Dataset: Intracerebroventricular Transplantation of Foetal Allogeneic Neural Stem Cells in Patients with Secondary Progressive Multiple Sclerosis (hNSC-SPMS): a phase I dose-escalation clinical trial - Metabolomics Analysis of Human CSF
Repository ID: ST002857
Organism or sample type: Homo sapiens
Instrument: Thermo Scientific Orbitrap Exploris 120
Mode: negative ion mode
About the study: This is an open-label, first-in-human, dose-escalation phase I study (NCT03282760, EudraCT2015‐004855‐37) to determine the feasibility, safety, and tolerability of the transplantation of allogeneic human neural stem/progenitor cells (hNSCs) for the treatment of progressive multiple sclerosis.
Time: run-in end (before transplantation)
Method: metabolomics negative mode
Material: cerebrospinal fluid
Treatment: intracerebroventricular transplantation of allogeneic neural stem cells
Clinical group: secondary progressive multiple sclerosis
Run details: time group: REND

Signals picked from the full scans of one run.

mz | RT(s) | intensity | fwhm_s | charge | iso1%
149.0608 | 228 | 2.2e5 | 4 | - | -
272.8832 | 228 | 1.8e5 | 1 | - | -
143.0714 | 228 | 1.2e5 | 7 | - | -
297.2435 | 228 | 1.0e5 | 9 | - | -
315.1814 | 228 | 7.2e4 | 2 | - | -
142.9752 | 228 | 7.0e4 | 2 | - | -
159.1027 | 228 | 6.8e4 | 3 | - | -
242.1761 | 228 | 1.7e5 | 1 | - | -
185.1183 | 228 | 1.4e5 | 3 | - | -
174.9539 | 228 | 8.3e4 | 2 | - | -
199.1340 | 228 | 7.1e4 | 3 | - | -
173.1183 | 228 | 7.1e4 | 2 | - | -
118.9244 | 228 | 1.1e6 | 1 | - | -
278.8702 | 228 | 5.5e5 | 2 | 1 | 23
103.0037 | 228 | 4.6e5 | 2 | - | -
122.9695 | 228 | 4.1e5 | 1 | - | -
201.8928 | 228 | 2.9e5 | 1 | - | -
360.8388 | 228 | 2.4e5 | 1 | - | -
418.8101 | 228 | 2.0e5 | 1 | - | -
161.9136 | 228 | 1.8e5 | 2 | - | -
100.9676 | 228 | 1.1e5 | 1 | - | -
119.9244 | 228 | 9.9e4 | 1 | - | -
320.8805 | 228 | 7.2e4 | 1 | - | -
420.9716 | 228 | 6.5e4 | 1 | - | -
98.9720 | 229 | 1.1e6 | 2 | - | -
277.8744 | 229 | 5.0e5 | 2 | - | -
178.9449 | 229 | 4.4e5 | 2 | - | -
180.9405 | 229 | 3.2e5 | 1 | - | -
176.9492 | 229 | 2.5e5 | 2 | - | -
96.9763 | 229 | 2.1e5 | 2 | - | -
416.8144 | 229 | 1.6e5 | 1 | - | -
436.8205 | 229 | 1.5e5 | 1 | 1 | 29
196.8854 | 229 | 1.5e5 | 2 | - | -
213.1496 | 229 | 1.5e5 | 1 | - | -
156.9973 | 229 | 1.4e5 | 2 | - | -
158.9931 | 229 | 1.3e5 | 2 | - | -
516.9559 | 229 | 1.2e5 | 1 | - | -
122.0724 | 229 | 1.2e5 | 3 | - | -
358.8434 | 229 | 1.1e5 | 1 | - | -
311.1688 | 229 | 1.1e5 | 2 | - | -
